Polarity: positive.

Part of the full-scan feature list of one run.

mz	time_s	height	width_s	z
566.556	805	6.7e0	4	-
113.965	806	2.2e1	3	-
108.023	806	1.8e1	4	-
462.385	806	6.1e0	4	-
141.965	806	7.2e1	4	-
195.996	806	3.9e1	7	-
155.964	806	9.4e0	4	-
112.523	807	5.4e1	7	-
114.010	807	1.2e1	6	-
186.981	807	8.7e1	6	-
124.951	807	7.1e0	7	-
111.525	808	7.5e1	2	-
101.012	809	1.0e1	3	-
158.967	809	6.0e1	5	-
140.952	810	1.9e1	4	-
111.974	810	8.1e0	3	-
183.969	810	2.2e1	7	-
196.001	811	3.9e1	5	-
592.600	811	1.0e1	4	-
141.970	812	7.3e1	3	-
144.986	812	2.9e1	3	-
185.989	812	1.4e1	4	-
780.543	812	1.4e1	7	-
590.576	812	1.0e1	5	-
125.985	813	6.1e0	3	-
110.017	813	4.4e1	4	-
145.956	813	2.8e1	4	-
156.962	813	7.1e0	5	-
178.992	814	1.4e1	5	-
190.977	814	5.6e0	4	-
137.973	814	1.2e1	5	-
112.083	814	8.1e0	4	-
186.980	815	9.1e1	5	-
112.521	815	5.0e1	11	-
101.075	815	3.9e1	11	-
124.959	815	9.2e0	3	-
154.973	816	6.4e1	4	-
245.893	816	1.2e1	5	-
140.955	817	2.7e1	8	-
111.523	817	7.2e1	7	-
140.996	818	5.0e1	4	-
125.979	818	1.0e1	5	-
128.957	818	7.1e0	3	-
141.002	819	4.1e1	5	-
196.024	819	1.5e1	3	-
144.981	819	1.3e1	4	-
110.023	820	6.5e1	19	-
139.023	820	1.0e1	6	-
540.515	820	9.9e0	4	-
562.538	820	9.1e0	5	-
536.477	820	9.1e0	4	-
143.966	821	6.4e1	6	-
110.018	821	5.4e1	7	-
284.940	822	1.8e1	4	-
160.998	822	5.1e0	5	-
241.891	822	2.9e1	4	-
186.984	824	8.7e1	4	-
141.957	824	5.0e1	6	-
578.569	824	1.1e1	5	-
100.511	825	6.2e1	25	-
139.990	825	4.7e1	6	-
101.075	825	3.3e1	5	-
145.962	825	2.9e1	5	-
628.600	825	6.1e0	3	-
180.972	826	8.6e0	3	-
193.004	826	5.1e0	4	-
165.988	827	3.0e1	8	-
450.417	827	1.4e1	4	-
149.989	827	1.2e1	10	-
674.715	827	5.1e0	3	-
143.963	828	6.7e1	6	-
620.605	828	1.4e1	5	-
154.971	828	5.8e1	4	-
140.946	828	9.1e0	4	-
140.997	829	4.4e1	11	-
152.989	829	7.1e0	4	-
242.885	829	6.1e0	6	-
606.577	829	1.8e1	5	-
108.018	829	1.1e1	4	-
100.011	830	1.4e1	4	-
563.562	830	8.1e0	5	-
533.502	830	7.1e0	7	-
101.070	831	2.8e1	6	-
186.980	831	9.6e1	7	-
119.013	831	1.5e1	7	-
188.984	831	1.4e1	3	-
586.514	831	8.1e0	4	-
110.519	831	7.6e0	5	-
101.002	831	7.6e0	7	-
153.973	833	1.9e1	6	-
354.946	833	1.0e1	4	-
576.541	833	1.2e1	5	-
172.974	833	9.9e0	8	-
621.652	833	9.1e0	5	-
101.088	835	1.8e1	5	-
536.513	835	1.6e1	4	-
313.918	835	1.6e1	4	-
115.964	835	1.3e1	7	-
146.982	835	1.2e1	6	-
467.436	836	8.1e0	5	-
